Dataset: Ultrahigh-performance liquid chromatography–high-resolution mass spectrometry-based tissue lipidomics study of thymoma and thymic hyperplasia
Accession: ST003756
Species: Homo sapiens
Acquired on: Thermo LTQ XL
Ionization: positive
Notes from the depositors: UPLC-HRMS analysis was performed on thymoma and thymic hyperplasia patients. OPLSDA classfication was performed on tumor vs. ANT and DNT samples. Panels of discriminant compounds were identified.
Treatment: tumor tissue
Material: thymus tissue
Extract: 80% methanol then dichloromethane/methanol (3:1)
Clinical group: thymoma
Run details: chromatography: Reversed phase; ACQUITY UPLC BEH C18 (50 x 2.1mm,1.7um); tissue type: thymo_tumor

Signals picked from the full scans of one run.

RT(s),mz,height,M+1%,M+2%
64,440.312,1.9e4,-,-
64,460.414,1.9e4,43,-
64,280.279,1.5e4,-,-
64,294.279,1.3e4,-,-
64,547.518,1.2e4,-,-
64,370.368,1.1e4,-,-
64,325.321,1.1e4,-,-
64,530.356,8.5e3,-,-
65,454.389,7.2e4,20,-
65,177.034,6.4e4,-,-
65,534.391,2.9e4,32,-
65,496.419,2.8e4,-,-
65,452.394,2.7e4,-,-
65,600.401,2.2e4,30,-
65,536.370,1.1e4,-,-
65,130.159,1.0e4,-,-
65,508.388,1.5e4,-,-
65,494.360,1.1e4,-,-
66,200.053,1.3e4,-,-
67,1005.722,3.5e4,37,-
67,330.246,2.9e4,22,-
67,524.336,2.7e4,-,-
67,524.408,2.0e4,-,-
67,480.403,1.4e4,-,-
67,524.304,1.3e4,-,-
67,565.402,1.2e4,-,-
68,273.291,4.0e4,12,-
68,1019.701,3.9e4,39,18
68,1031.739,2.4e4,74,-
68,408.368,2.1e4,-,-
68,520.341,1.0e4,-,-
69,228.196,8.2e4,-,-
69,147.113,7.3e4,-,-
69,134.044,2.9e4,-,-
69,563.437,2.9e4,56,-
69,200.054,2.2e4,-,-
69,1073.747,2.0e4,69,-
69,1071.691,1.9e4,51,-
69,525.355,1.7e4,-,-
69,131.094,1.4e4,-,-
69,597.513,1.1e4,-,-
69,1060.718,8.8e3,-,-
70,563.529,7.3e4,41,-
70,703.569,5.2e4,73,-
70,562.936,4.3e4,77,-
70,543.344,3.5e4,48,-
70,798.031,3.0e4,107,-
70,554.945,3.0e4,102,-
70,327.337,2.5e4,-,-
70,937.753,2.3e4,48,-
70,563.492,2.1e4,-,-
70,1045.720,1.7e4,58,-
70,723.128,1.4e4,-,-
70,875.603,1.4e4,-,-
70,563.645,1.3e4,-,-
70,594.333,1.3e4,-,-
70,1172.034,1.3e4,-,-
70,800.210,1.2e4,-,-
70,535.356,1.1e4,-,-
70,1171.029,9.7e3,-,-
71,631.525,4.7e4,41,-
71,198.185,3.9e4,-,-
71,496.374,2.9e4,30,-
71,666.579,2.9e4,-,-
71,855.806,2.2e4,105,-
71,398.435,2.1e4,-,-
71,140.889,2.0e4,-,-
71,677.486,1.9e4,-,-
71,566.337,1.4e4,-,-
71,907.709,1.1e4,-,-
71,707.622,9.4e3,-,-
72,928.774,6.7e4,53,23
72,1005.686,5.0e4,55,18
72,715.671,4.1e4,50,-
72,777.006,2.6e4,72,-
72,200.057,2.4e4,-,-
72,574.534,2.3e4,111,-
72,715.170,2.1e4,78,-
72,637.473,1.6e4,-,-
72,996.760,1.5e4,82,-
72,441.888,1.4e4,-,-
72,470.373,1.3e4,-,-
72,241.579,9.2e3,-,-
72,198.104,9.0e3,-,-
72,601.505,8.9e3,-,-
72,315.531,8.7e3,-,-
72,722.653,8.6e3,-,-
72,350.254,8.5e3,-,-
73,582.523,6.0e4,96,-
73,724.162,5.4e4,47,-
73,912.796,4.2e4,81,25
73,408.307,2.7e4,-,-
73,651.524,2.0e4,45,-
73,963.640,1.8e4,-,-
73,576.400,1.7e4,-,-
73,813.497,1.7e4,-,-
73,524.413,1.6e4,-,-
73,532.226,1.5e4,-,-
73,472.356,1.5e4,-,-
73,966.300,1.2e4,-,-
73,665.619,1.1e4,-,-
73,667.594,1.1e4,-,-
73,583.001,1.0e4,-,-
73,723.639,1.0e4,-,-
73,902.767,9.7e3,82,-
73,452.313,9.4e3,-,-
73,410.311,9.2e3,-,-
73,524.310,9.0e3,-,-
73,676.985,9.0e3,-,-
73,618.436,8.9e3,-,-
73,247.234,8.8e3,-,-
73,696.573,8.6e3,110,-
74,665.576,8.5e4,-,-
74,688.368,7.8e4,35,-
74,917.784,6.3e4,52,17
74,918.744,4.1e4,66,28
74,244.191,4.0e4,-,-
74,282.298,2.1e4,-,-
74,563.603,2.0e4,-,-
74,563.638,1.9e4,-,-
74,282.259,1.9e4,-,-
74,563.468,1.9e4,-,-
74,679.518,1.8e4,59,-
74,563.630,1.8e4,-,-
74,282.313,1.7e4,-,-
74,282.309,1.7e4,-,-
74,367.234,1.5e4,-,-
74,913.752,1.4e4,-,-
74,382.331,1.4e4,-,-
74,785.502,1.3e4,-,-
74,1194.709,1.2e4,-,-
74,534.437,1.2e4,-,-
74,282.325,1.2e4,-,-
74,247.232,1.1e4,-,-
74,582.486,1.1e4,-,-
74,727.600,9.7e3,-,-
74,564.506,9.2e3,-,-
75,458.305,3.1e4,39,-
75,288.287,1.7e4,-,-
75,563.476,1.4e4,-,-
75,370.277,1.0e5,18,-
75,563.578,5.3e4,42,-
75,299.301,2.0e4,-,-
75,384.357,1.9e4,-,-
75,299.313,1.6e4,-,-
75,190.106,1.3e4,-,-
75,602.462,1.3e4,-,-
75,482.338,1.1e4,-,-
75,693.571,9.5e3,-,-
75,601.334,8.7e3,-,-
76,282.273,8.6e4,28,-
76,174.160,6.0e4,-,-
76,589.565,4.2e4,45,-
76,484.330,2.1e4,-,-
76,563.615,1.4e4,-,-
76,384.337,1.3e4,-,-
76,283.292,1.2e4,-,-
76,384.361,1.1e4,-,-
76,299.298,9.7e3,-,-
77,563.595,1.7e4,-,-
77,283.276,1.6e4,-,-
78,308.295,4.7e4,18,-
78,296.295,4.0e4,-,-
78,339.345,1.6e4,-,-
80,386.353,2.2e4,-,-
80,334.310,1.1e4,-,-
80,551.550,9.7e3,37,-
80,270.280,9.1e3,-,-
81,538.386,1.2e4,30,-
82,536.407,3.2e4,29,-
82,444.362,1.4e4,-,-
82,577.565,1.0e4,48,-
83,426.466,2.5e4,30,-
83,628.432,8.8e3,39,-
85,177.034,1.0e5,-,-
85,456.404,2.3e4,29,-
86,167.013,9.2e4,-,-
86,482.419,1.3e4,22,-
87,562.422,2.0e4,30,-
88,162.113,2.8e4,-,-
88,681.994,1.0e4,41,-
89,716.401,7.3e4,32,8
89,250.956,3.3e4,-,-
89,744.431,1.7e4,48,-
90,103.123,2.2e4,-,-
90,659.480,1.2e4,70,-
93,637.468,1.4e4,-,-
93,500.466,8.6e3,-,-
96,306.277,2.4e4,13,-
96,198.183,1.2e4,-,-
96,358.277,9.7e3,-,-
97,105.042,2.2e4,-,-
97,615.578,1.3e4,32,-
97,368.247,1.1e4,-,-
97,619.589,9.9e3,39,-
97,348.266,9.5e3,-,-
98,301.322,9.0e4,12,-
98,552.402,3.7e4,28,-
98,200.049,8.4e3,-,-
99,647.644,4.5e4,35,10
99,578.417,2.6e4,25,-
99,641.594,2.0e4,34,-
99,198.188,1.3e4,-,-
100,394.262,2.2e4,16,-
100,638.335,1.3e4,31,-
101,310.320,1.1e4,-,-
101,619.638,8.7e3,-,-
102,310.303,1.6e4,-,-
102,486.336,1.1e4,-,-
103,172.133,9.4e3,-,-
104,565.403,1.7e4,29,-
105,336.326,5.9e4,11,-
105,645.628,2.2e4,37,-
106,604.432,1.2e4,27,-
106,367.336,8.5e3,23,-
108,186.044,9.0e4,-,-
108,372.293,6.6e4,14,-
108,336.312,1.4e4,18,-
108,401.341,1.2e4,24,-
108,490.424,8.8e3,31,-
108,710.643,8.4e3,51,-
109,198.182,8.6e3,-,-
117,355.368,1.2e4,21,-
118,125.986,4.8e4,-,-
118,230.175,1.0e4,-,-
121,184.170,2.0e4,-,-
122,955.568,9.6e3,55,-
123,125.107,3.1e4,-,-
123,962.670,1.2e4,57,28
125,174.160,8.2e4,-,-
126,564.438,5.1e4,22,5
127,538.423,4.3e4,21,-
131,162.113,1.7e4,-,-
133,151.035,2.4e4,-,-
136,670.466,9.5e3,42,-
137,170.066,4.9e4,-,-
138,144.102,9.6e3,-,-
138,171.992,9.1e3,-,-
138,642.435,8.8e3,31,-
139,138.055,6.3e4,4,-
140,265.008,1.2e4,-,-
140,109.076,1.0e4,-,-
146,125.986,5.1e4,-,-
149,225.149,1.1e4,-,-
151,238.144,4.0e4,-,-
151,111.091,2.6e4,-,-
155,621.628,1.3e4,39,-
155,475.356,9.3e3,21,-
156,647.644,2.8e4,34,-
156,198.180,8.5e3,-,-
157,121.122,9.2e4,-,-
157,623.644,1.5e4,38,-
158,312.326,1.0e5,16,-
158,122.096,2.6e4,-,-
158,360.323,1.3e4,16,15
158,422.294,1.0e4,23,-
160,398.345,5.3e4,12,-
160,383.400,1.7e4,26,-
160,384.338,9.5e3,-,-
160,338.332,8.7e3,24,-
162,606.448,2.8e4,30,-
172,142.026,9.9e3,-,-
174,632.464,1.6e4,33,-
175,137.046,1.6e4,-,-
176,104.107,4.2e4,-,-
178,698.498,1.1e4,41,-
182,130.159,2.8e4,-,-
183,384.337,1.1e4,-,-
186,132.102,1.0e5,-,-
188,332.331,1.2e4,-,-
188,429.415,1.1e4,-,-
189,171.149,7.4e4,-,-
189,267.983,1.2e4,-,-
190,121.122,8.6e4,-,-
190,647.512,4.2e4,29,5
191,250.956,5.7e4,-,-
197,536.503,1.8e4,-,-
199,121.122,9.2e4,-,-
199,590.453,8.8e3,-,-
200,673.528,6.3e4,31,5
201,184.073,2.7e4,-,-
205,132.102,1.0e5,-,-
205,567.457,1.2e4,-,-
207,125.986,4.3e4,-,-
207,115.123,2.2e4,-,-
207,556.529,1.8e4,-,-
209,566.454,7.2e4,-,-
210,384.335,1.0e4,-,-
211,103.123,3.7e4,-,-
212,429.417,9.7e3,-,-
214,138.055,6.5e4,-,-
214,187.126,1.8e4,-,-
216,120.044,1.0e4,-,-
218,132.102,1.0e5,-,-
218,429.393,8.7e3,-,-
219,121.122,9.3e4,-,-
222,116.143,4.2e4,-,-
224,618.485,1.4e4,-,-
229,132.102,9.7e4,-,-
229,174.160,9.5e4,-,-
229,304.300,3.4e4,-,-
231,448.391,2.7e4,21,-
231,812.542,1.6e4,51,-
232,457.436,2.8e4,-,-
232,429.374,2.7e4,15,-
233,367.336,5.6e4,15,-
234,198.184,8.4e3,-,-
235,279.160,5.4e4,-,-
237,661.528,4.6e4,35,7
240,436.342,3.6e4,-,-
240,452.384,1.3e4,-,-
242,429.394,9.1e3,32,-
243,788.543,3.8e4,32,9
243,800.578,2.1e4,37,11
247,924.558,1.8e4,44,16
248,429.417,1.8e4,-,-
248,513.520,1.5e4,-,-
251,634.479,2.4e4,36,-
251,687.542,2.1e4,31,-
251,198.179,1.0e4,-,-
251,512.474,9.4e3,-,-
254,132.102,9.8e4,-,-
254,608.464,2.7e4,26,-
256,691.536,8.5e3,46,-
257,462.146,6.8e4,17,12
257,429.394,1.8e4,-,-
257,429.418,1.4e4,28,-
258,712.526,1.0e4,30,-
259,132.102,8.9e4,-,-
259,198.178,8.7e3,-,-
261,358.368,2.9e4,-,-
263,113.107,2.8e4,-,-
263,900.558,1.5e4,57,15
264,118.086,1.0e5,-,-
264,814.558,1.4e4,54,17
265,717.554,3.4e4,38,-
267,384.334,1.7e4,-,-
268,838.558,3.5e4,54,-
268,544.456,1.6e4,27,-
268,429.396,1.2e4,-,-
269,778.537,2.0e4,44,-
269,214.090,1.1e4,-,-
269,726.529,1.1e4,42,-
269,338.330,8.7e3,-,-
270,138.055,6.5e4,-,-
270,516.425,1.8e4,28,-
272,132.102,9.4e4,-,-
274,443.395,1.5e4,-,-
275,103.111,3.2e4,-,-
276,675.578,2.3e4,58,-
276,384.337,2.1e4,32,-
276,737.579,1.0e4,48,-
276,338.332,9.5e3,-,-
277,804.554,9.1e4,37,10
277,357.249,9.6e3,-,-
278,697.524,2.4e4,36,-
278,745.505,2.1e4,46,-
278,721.584,9.8e3,43,-
279,427.389,1.2e4,-,-
279,198.178,1.1e4,-,-
280,675.512,2.1e4,-,-
280,675.595,1.5e4,45,-
280,675.487,1.3e4,38,-
280,415.389,8.7e3,-,-
281,447.382,1.3e4,27,-
281,926.573,9.1e3,50,-
283,840.574,1.0e4,54,-
285,701.609,1.3e4,60,-
286,370.257,1.7e4,-,-
286,702.531,1.3e4,-,-
287,175.392,1.0e4,-,-
288,814.558,3.7e4,46,13
288,723.540,3.2e4,37,6
288,702.586,2.2e4,17,-
288,798.563,1.8e4,47,-
288,429.397,1.2e4,-,-
288,789.667,9.4e3,45,-
289,728.521,3.2e4,-,-
289,767.686,2.6e4,-,-
289,771.521,2.2e4,42,-
289,198.181,1.3e4,-,-
289,429.390,8.5e3,-,-
290,386.354,4.1e4,-,-
290,584.560,1.2e4,41,-
290,705.540,9.2e3,-,-
291,701.536,3.3e4,-,-
291,620.501,1.9e4,34,-
291,764.542,1.4e4,-,-
291,702.600,9.6e3,-,-
292,788.542,1.9e4,42,-
298,900.559,2.9e4,51,-
298,768.689,1.2e4,-,-
299,675.675,2.2e4,42,-
300,726.529,4.2e4,43,-
300,1170.746,1.9e4,49,22
300,737.579,1.4e4,-,-
301,429.397,1.7e4,-,-
301,926.574,1.4e4,45,-
301,429.418,1.2e4,-,-
302,198.185,1.5e4,-,-
